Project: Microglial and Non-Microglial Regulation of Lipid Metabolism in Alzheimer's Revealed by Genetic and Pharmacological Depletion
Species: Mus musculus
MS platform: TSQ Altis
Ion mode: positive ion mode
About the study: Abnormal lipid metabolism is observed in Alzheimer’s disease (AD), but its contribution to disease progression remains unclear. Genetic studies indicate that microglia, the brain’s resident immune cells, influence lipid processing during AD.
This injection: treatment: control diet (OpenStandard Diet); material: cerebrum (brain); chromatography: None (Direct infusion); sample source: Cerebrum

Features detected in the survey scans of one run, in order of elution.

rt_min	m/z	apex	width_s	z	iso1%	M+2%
5.91	640.9	2.5e5	5	-	-	-
5.91	955.0	2.5e5	23	-	-	-
5.91	618.5	2.5e5	16	-	-	-
5.91	641.7	2.1e5	38	-	-	-
5.91	961.8	2.1e5	48	-	-	-
5.92	661.3	3.4e5	8	-	-	-
5.92	929.6	2.7e5	18	-	-	-
5.92	888.2	2.6e5	11	-	-	-
5.92	949.8	2.5e5	7	-	-	-
5.92	940.0	2.5e5	13	-	-	-
5.92	978.9	2.3e5	26	-	-	-
5.92	937.8	2.3e5	45	-	-	-
5.92	968.2	2.3e5	19	-	-	-
5.92	933.2	2.2e5	7	-	-	-
5.92	611.0	2.1e5	16	-	-	-
5.92	672.3	1.7e5	9	-	-	-
5.93	749.5	1.1e6	26	-	-	-
5.93	748.5	8.5e5	18	-	-	-
5.93	609.3	3.8e5	8	-	-	-
5.93	936.5	3.6e5	5	-	-	-
5.93	912.0	3.0e5	11	-	-	-
5.93	936.0	2.9e5	12	-	-	-
5.93	998.3	2.6e5	8	-	-	-
5.93	885.4	2.5e5	6	-	-	-
5.93	982.0	2.3e5	10	-	-	-
5.93	869.2	2.2e5	12	-	-	-
5.93	876.5	2.1e5	8	-	-	-
5.93	905.1	2.1e5	13	-	-	-
5.93	923.6	2.1e5	35	-	-	-
5.93	947.4	1.9e5	22	-	-	-
5.93	621.9	1.8e5	14	-	-	-
5.95	726.6	6.7e5	10	-	-	-
5.95	999.5	3.3e5	12	-	-	-
5.95	878.1	1.9e5	5	-	-	-
5.96	868.6	6.5e5	4	1	75	-
5.96	998.8	5.3e5	6	-	-	-
5.96	997.9	3.8e5	12	-	-	-
5.96	889.7	2.8e5	17	-	-	-
5.96	911.2	2.5e5	13	-	-	-
5.96	982.6	2.3e5	48	-	-	-
5.96	987.8	2.2e5	32	-	-	-
5.96	929.1	2.1e5	10	-	-	-
5.96	858.2	1.9e5	6	-	-	-
5.97	860.7	7.5e5	8	-	-	-
5.97	710.9	4.3e5	13	-	-	-
5.97	913.4	3.9e5	6	-	-	-
5.97	826.8	3.6e5	6	-	-	-
5.97	864.6	3.1e5	68	-	-	-
5.97	873.5	3.0e5	23	-	-	-
5.97	910.6	2.6e5	10	-	-	-
5.97	953.7	2.4e5	22	1	91	-
5.97	965.0	2.0e5	17	-	-	-
5.99	718.6	6.8e5	8	-	-	-
5.99	626.5	3.1e5	23	-	-	-
5.99	672.7	2.7e5	14	-	-	-
5.99	927.7	2.5e5	21	-	-	-
5.99	909.0	2.4e5	20	-	-	-
5.99	989.9	2.2e5	52	-	-	-
6.00	829.7	1.3e6	3	-	-	-
6.00	981.6	3.9e5	13	-	-	-
6.00	711.7	3.8e5	6	-	-	-
6.00	884.0	3.5e5	6	-	-	-
6.00	972.7	2.9e5	10	1	81	-
6.00	714.1	2.5e5	6	-	-	-
6.00	992.5	2.2e5	6	-	-	-
6.00	969.1	1.9e5	6	-	-	-
6.00	945.2	1.7e5	10	-	-	-
6.01	726.7	3.1e5	7	-	-	-
6.01	888.7	2.9e5	47	-	-	-
6.01	663.4	2.8e5	51	-	-	-
6.01	954.8	2.6e5	27	-	-	-
6.01	908.2	2.4e5	16	-	-	-
6.01	874.1	2.3e5	9	-	-	-
6.01	950.1	2.2e5	7	-	-	-
6.01	962.2	2.2e5	10	-	-	-
6.01	973.4	1.9e5	6	-	-	-
6.03	880.7	5.5e5	3	-	-	-
6.03	852.6	4.1e5	74	-	-	-
6.03	640.4	3.6e5	5	-	-	-
6.03	899.3	3.6e5	8	-	-	-
6.03	912.5	2.7e5	15	-	-	-
6.03	891.8	2.6e5	24	-	-	-
6.03	703.8	2.5e5	7	-	-	-
6.03	988.3	2.4e5	17	-	-	-
6.03	903.2	2.3e5	8	-	-	-
6.03	980.9	2.0e5	11	-	-	-
6.03	994.0	1.9e5	18	-	-	-
6.04	747.5	1.0e6	14	-	-	-
6.04	610.5	3.4e5	4	-	-	-
6.04	893.2	2.4e5	15	-	-	-
6.04	892.2	2.4e5	11	-	-	-
6.04	891.1	2.0e5	14	-	-	-
6.05	895.7	4.6e5	9	-	-	-
6.05	894.7	3.5e5	23	-	-	-
6.05	940.6	3.2e5	66	-	-	-
6.05	992.2	3.0e5	7	-	-	-
6.05	905.9	2.2e5	10	-	-	-
6.07	941.4	6.0e5	4	-	-	-
6.08	924.7	2.6e5	4	1	89	-
6.08	889.5	2.6e5	17	-	-	-
6.08	926.6	2.4e5	76	-	-	-
6.08	949.6	2.0e5	17	-	-	-
6.08	930.4	2.0e5	5	-	-	-
6.09	985.6	3.8e5	8	-	-	-
6.09	673.0	3.4e5	4	-	-	-
6.09	720.8	2.1e5	7	-	-	-
6.09	934.1	1.9e5	21	-	-	-
6.11	730.2	4.4e5	7	-	-	-
6.11	906.8	3.4e5	22	-	-	-
6.11	999.0	2.5e5	15	-	-	-
6.11	907.5	2.3e5	47	-	-	-
6.11	860.1	2.1e5	10	-	-	-
6.11	977.9	2.0e5	22	-	-	-
6.11	931.4	1.9e5	16	-	-	-
6.12	994.8	2.7e5	14	-	-	-
6.12	994.3	2.7e5	14	-	-	-
6.12	657.1	2.4e5	8	-	-	-
6.12	920.8	2.0e5	10	-	-	-
6.12	663.0	2.0e5	6	-	-	-
6.12	991.3	1.8e5	6	-	-	-
6.12	649.1	1.8e5	10	-	-	-
6.12	937.0	1.7e5	7	-	-	-
6.12	905.4	1.7e5	8	-	-	-
6.13	906.2	2.3e5	4	-	-	-
6.13	972.2	2.2e5	5	-	-	-
6.13	954.1	2.1e5	10	-	-	-
6.13	970.6	2.0e5	6	-	-	-
6.13	727.2	1.8e5	6	-	-	-
6.15	638.5	4.2e5	8	1	60	-
6.15	617.1	2.6e5	6	-	-	-
6.15	996.4	2.0e5	6	-	-	-
6.15	903.1	1.7e5	6	-	-	-
6.16	928.7	3.3e5	22	1	77	-
6.16	898.9	2.9e5	8	-	-	-
6.16	966.3	2.0e5	62	-	-	-
6.16	953.3	1.9e5	9	-	-	-
6.17	955.4	2.1e5	14	-	-	-
6.19	643.5	7.3e5	5	-	-	-
6.19	995.6	2.3e5	10	-	-	-
6.19	971.3	2.1e5	12	-	-	-
6.19	967.2	2.0e5	33	-	-	-
6.19	938.2	1.8e5	6	-	-	-
6.20	702.5	6.6e5	5	-	-	-
6.20	922.8	3.3e5	27	1	65	-
6.20	665.5	2.1e5	34	-	-	-
6.20	922.0	2.1e5	14	-	-	-
6.20	719.1	2.0e5	10	-	-	-
6.20	964.7	1.9e5	10	-	-	-
6.21	729.7	2.5e5	10	-	-	-
6.21	905.7	2.4e5	10	-	-	-
6.21	684.7	2.0e5	20	-	-	-
6.23	967.9	2.3e5	13	-	-	-
6.23	690.1	2.2e5	20	-	-	-
6.23	729.0	1.7e5	12	-	-	-
6.24	667.4	4.2e5	6	-	-	-
6.24	867.9	3.2e5	6	-	-	-
6.24	953.8	2.3e5	16	-	-	-
6.24	881.1	2.2e5	12	-	-	-
6.24	936.7	2.0e5	14	-	-	-
6.24	651.1	1.7e5	6	-	-	-
6.25	611.5	7.3e5	3	-	-	-
6.25	949.9	3.4e5	3	-	-	-
6.25	872.9	2.6e5	13	-	-	-
6.25	890.6	2.6e5	45	-	-	-
6.25	993.6	2.4e5	5	-	-	-
6.25	625.6	2.2e5	14	-	-	-
6.27	751.6	1.2e6	10	-	-	-
6.27	945.8	4.2e5	8	-	-	-
6.27	710.9	4.0e5	10	-	-	-
6.27	876.7	2.8e5	31	-	-	-
6.27	717.1	2.3e5	6	-	-	-
6.27	905.0	2.1e5	8	-	-	-
6.28	933.6	3.0e5	45	-	-	-
6.28	932.9	2.7e5	21	-	-	-
6.28	858.2	2.2e5	6	-	-	-
6.28	966.3	1.7e5	10	-	-	-
6.29	934.6	5.2e5	3	-	-	-
6.29	902.2	2.4e5	5	-	-	-
6.29	661.9	1.9e5	10	-	-	-
6.31	748.6	7.8e5	47	-	-	-
6.31	976.7	2.7e5	16	-	-	-
6.31	938.9	2.0e5	9	-	-	-
6.32	829.0	4.1e5	10	-	-	-
6.32	885.4	3.0e5	3	-	-	-
6.33	612.5	6.1e5	4	-	-	-
6.33	908.7	3.3e5	11	1	71	-
6.33	678.4	1.8e5	43	-	-	-
6.35	664.3	3.9e5	5	-	-	-
6.35	928.6	3.7e5	14	1	91	-
6.35	927.9	2.9e5	17	-	-	-
6.35	967.4	2.3e5	19	-	-	-
6.35	973.0	2.2e5	26	-	-	-
6.35	979.5	2.0e5	30	-	-	-
6.35	618.2	1.9e5	7	-	-	-
6.35	953.1	1.9e5	6	-	-	-
6.35	905.2	1.9e5	17	-	-	-
6.35	961.3	1.9e5	19	-	-	-
6.35	642.4	1.7e5	27	-	-	-
6.36	969.4	3.5e5	10	-	-	-
6.36	939.9	3.1e5	5	-	-	-
6.36	874.3	2.9e5	3	1	75	-
6.36	705.5	2.8e5	69	-	-	-
6.36	888.2	2.7e5	19	-	-	-
6.36	948.7	2.3e5	44	-	-	-
6.36	986.7	2.3e5	51	-	-	-
6.36	937.4	2.3e5	34	-	-	-
6.36	950.9	2.3e5	16	-	-	-
6.36	961.8	2.2e5	23	-	-	-
6.36	948.0	2.0e5	15	-	-	-
6.36	869.2	1.9e5	10	-	-	-
6.37	937.8	5.2e5	6	-	-	-
6.37	699.8	4.5e5	5	-	-	-
6.37	997.7	2.6e5	14	-	-	-
6.37	920.6	2.5e5	17	-	-	-
6.37	963.0	2.3e5	17	-	-	-
6.37	621.0	2.2e5	6	-	-	-
6.37	977.7	1.8e5	12	-	-	-
6.37	613.8	1.7e5	8	-	-	-
6.39	676.5	3.7e5	10	-	-	-
6.39	980.2	3.2e5	4	-	-	-
6.39	884.8	3.0e5	18	-	-	-
6.39	896.0	2.7e5	19	-	-	-
6.39	655.0	2.1e5	7	-	-	-
6.39	668.0	2.0e5	7	-	-	-
6.39	640.0	2.0e5	22	-	-	-
6.39	707.1	1.9e5	6	-	-	-
6.39	721.1	1.9e5	13	-	-	-
6.40	748.1	4.3e5	16	-	-	-
6.40	975.6	3.8e5	3	-	-	-
6.40	974.7	2.8e5	20	-	-	-
6.41	858.7	7.0e5	3	-	-	-
6.41	879.4	2.8e5	14	-	-	-
6.41	946.1	2.6e5	7	-	-	-
6.41	903.0	1.9e5	6	-	-	-
6.43	665.2	3.9e5	6	-	-	-
6.43	898.0	2.7e5	6	-	-	-
6.43	990.7	2.3e5	34	-	-	-
6.44	951.5	2.6e5	18	-	-	-
6.44	980.9	2.4e5	22	-	-	-
6.44	656.9	1.9e5	2	-	-	-
6.44	890.3	1.7e5	8	-	-	-
6.45	860.4	8.3e5	6	-	-	-
6.45	904.7	3.1e5	21	-	-	-
6.45	901.9	2.9e5	6	-	-	-
6.45	627.2	2.2e5	6	-	-	-
6.45	877.1	2.1e5	3	-	-	-
6.47	965.9	2.1e5	10	-	-	-
6.47	911.1	2.0e5	11	-	-	-
6.48	885.2	2.8e5	5	-	-	-
6.48	967.8	2.3e5	13	-	-	-
6.48	611.1	2.1e5	21	-	-	-
6.49	620.8	4.6e5	4	-	-	-
6.49	998.5	2.3e5	10	-	-	-
6.51	620.3	3.0e5	8	-	-	-
6.52	625.4	6.1e5	10	-	-	-
6.52	729.2	3.0e5	12	-	-	-
6.52	970.6	2.3e5	5	-	-	-
6.52	923.5	2.1e5	9	-	-	-
6.52	891.1	2.1e5	11	-	-	-
6.52	894.0	1.8e5	16	-	-	-
6.53	710.6	4.9e5	16	-	-	-
6.53	873.7	3.5e5	43	-	-	-
6.53	950.3	3.3e5	10	1	72	-
6.53	853.0	2.8e5	12	-	-	-
6.53	927.5	2.6e5	14	-	-	-
6.53	996.8	2.5e5	79	-	-	-
6.53	939.5	2.1e5	14	-	-	-
6.55	685.5	7.3e5	5	-	-	-
6.55	947.6	3.8e5	14	-	-	-
6.55	684.5	3.2e5	26	-	-	-
6.55	639.4	2.4e5	34	-	-	-
6.55	998.2	1.7e5	12	-	-	-
6.56	630.6	7.9e5	4	-	-	-
6.56	745.5	7.7e5	7	-	-	-
6.56	908.5	4.8e5	6	1	47	-
6.56	643.8	2.6e5	6	-	-	-
6.56	676.1	2.3e5	20	-	-	-
6.56	672.3	2.1e5	11	-	-	-
6.56	906.0	2.1e5	22	-	-	-
6.56	991.1	1.9e5	17	-	-	-
6.56	875.2	1.9e5	7	-	-	-
6.57	884.8	8.3e5	3	-	-	-
6.57	711.4	4.3e5	37	-	-	-
6.57	828.1	4.3e5	3	-	-	-
6.57	706.0	3.2e5	6	-	-	-
6.57	943.1	2.8e5	13	-	-	-
6.57	880.9	2.7e5	18	-	-	-
6.57	946.7	2.6e5	14	-	-	-
6.57	890.0	2.4e5	10	-	-	-
6.57	958.4	2.3e5	20	1	78	-
6.57	940.3	2.3e5	10	-	-	-
6.57	935.2	2.2e5	6	-	-	-
6.57	622.9	2.1e5	6	-	-	-
6.57	868.1	2.0e5	6	-	-	-
6.57	966.1	2.0e5	6	-	-	-
6.59	721.5	7.8e5	4	-	-	-
6.59	918.5	3.8e5	15	1	71	-
6.59	727.2	2.9e5	14	-	-	-
6.59	972.0	2.7e5	23	-	-	-
6.59	641.1	2.6e5	14	-	-	-
6.59	667.1	2.6e5	17	-	-	-
6.59	988.0	2.3e5	30	-	-	-
6.59	992.9	1.9e5	28	-	-	-
6.60	611.5	7.1e5	6	-	-	-
6.60	975.9	2.7e5	7	-	-	-
6.60	975.1	2.4e5	11	-	-	-
6.60	678.3	2.1e5	20	-	-	-
6.60	925.3	2.0e5	16	-	-	-
6.60	965.1	1.9e5	10	-	-	-
6.60	703.9	1.9e5	11	-	-	-
6.61	728.7	4.1e5	20	-	-	-
6.61	864.4	3.3e5	16	-	-	-
6.61	954.5	3.3e5	8	-	-	-
6.61	676.9	2.4e5	18	-	-	-
6.61	940.8	2.1e5	39	-	-	-
6.63	870.9	2.4e5	12	-	-	-
6.63	980.5	2.0e5	8	-	-	-
6.64	750.6	1.1e6	71	-	-	-
6.64	749.9	3.7e5	6	-	-	-
6.64	653.0	2.9e5	7	-	-	-
6.64	884.0	2.5e5	10	-	-	-
6.64	951.4	2.1e5	3	-	-	-
6.64	866.1	2.0e5	25	-	-	-
6.64	985.2	1.7e5	9	-	-	-
6.65	969.5	4.1e5	6	1	67	-
6.65	662.5	4.0e5	16	-	-	-
6.65	976.5	2.0e5	18	-	-	-
6.67	716.6	7.1e5	7	-	-	-
6.67	876.3	2.3e5	10	-	-	-
6.67	961.7	2.0e5	17	-	-	-
6.67	691.0	2.0e5	6	-	-	-
6.68	917.1	3.2e5	4	-	-	-
6.68	962.7	2.1e5	23	-	-	-
6.68	883.3	1.9e5	6	-	-	-
6.68	934.1	1.9e5	12	-	-	-
6.68	640.5	1.7e5	13	-	-	-
6.69	949.3	4.0e5	5	-	-	-
6.69	931.2	1.8e5	11	-	-	-
6.69	990.5	1.8e5	10	-	-	-
6.71	922.4	2.9e5	5	-	-	-
6.71	637.5	2.6e5	14	-	-	-
6.71	950.9	2.6e5	11	-	-	-
6.72	641.5	5.7e5	6	-	-	-
6.72	688.0	3.5e5	6	-	-	-
6.72	867.1	2.3e5	13	-	-	-
6.72	972.3	2.0e5	9	-	-	-
6.72	984.8	1.9e5	8	-	-	-
6.72	928.4	1.9e5	14	-	-	-
6.73	661.5	7.2e5	14	-	-	-
6.73	920.4	2.2e5	8	-	-	-
6.73	909.3	2.1e5	7	-	-	-
6.75	730.3	4.0e5	7	-	-	-
6.75	885.9	2.9e5	7	-	-	-
6.75	717.0	2.4e5	6	-	-	-
6.75	624.2	2.3e5	8	-	-	-
6.75	699.2	2.3e5	8	-	-	-
6.75	904.5	2.2e5	10	-	-	-
6.75	979.1	2.1e5	9	-	-	-
6.75	666.1	2.1e5	9	-	-	-
6.75	949.0	2.1e5	10	-	-	-
6.76	706.5	2.9e5	38	-	-	-
6.76	963.2	2.3e5	9	-	-	-
6.76	953.2	1.9e5	14	-	-	-
6.76	986.4	1.9e5	14	-	-	-
6.77	721.1	5.0e5	6	-	-	-
6.77	982.0	4.7e5	4	-	-	-
6.77	978.0	2.0e5	26	-	-	-
6.77	910.7	1.9e5	13	-	-	-
6.77	892.2	1.8e5	6	-	-	-
6.79	989.3	1.6e5	10	-	-	-
6.80	924.3	3.7e5	5	-	-	-
6.80	926.8	2.3e5	12	-	-	-
6.80	678.6	2.0e5	15	-	-	-
6.81	881.9	4.7e5	5	-	-	-
6.81	881.1	2.1e5	10	-	-	-
6.81	948.0	1.7e5	11	-	-	-
6.83	645.9	2.5e5	5	-	-	-
6.84	863.6	3.1e5	39	-	-	-
6.84	905.6	2.6e5	26	-	-	-
6.84	998.2	2.2e5	19	-	-	-
6.84	676.9	2.0e5	6	-	-	-
6.85	828.0	3.7e5	11	-	-	-
6.85	940.1	2.6e5	7	-	-	-
6.85	719.7	2.2e5	6	-	-	-
6.85	852.1	2.1e5	6	-	-	-
6.87	657.3	2.9e5	18	-	-	-
6.87	623.2	2.4e5	3	-	-	-
6.87	872.1	2.2e5	6	-	-	-
6.87	929.1	2.0e5	12	-	-	-
6.88	710.9	3.6e5	6	-	-	-
6.88	718.9	2.9e5	6	-	-	-
6.89	688.6	7.0e5	5	-	-	-
6.89	830.9	3.7e5	7	-	-	-
6.89	707.2	3.6e5	8	-	-	-
6.89	993.5	2.8e5	7	-	-	-
6.89	932.5	2.2e5	5	-	-	-
6.89	619.0	2.2e5	7	-	-	-
6.91	866.3	2.2e5	7	-	-	-
6.92	897.4	3.9e5	12	-	-	-
6.92	869.1	2.4e5	10	-	-	-
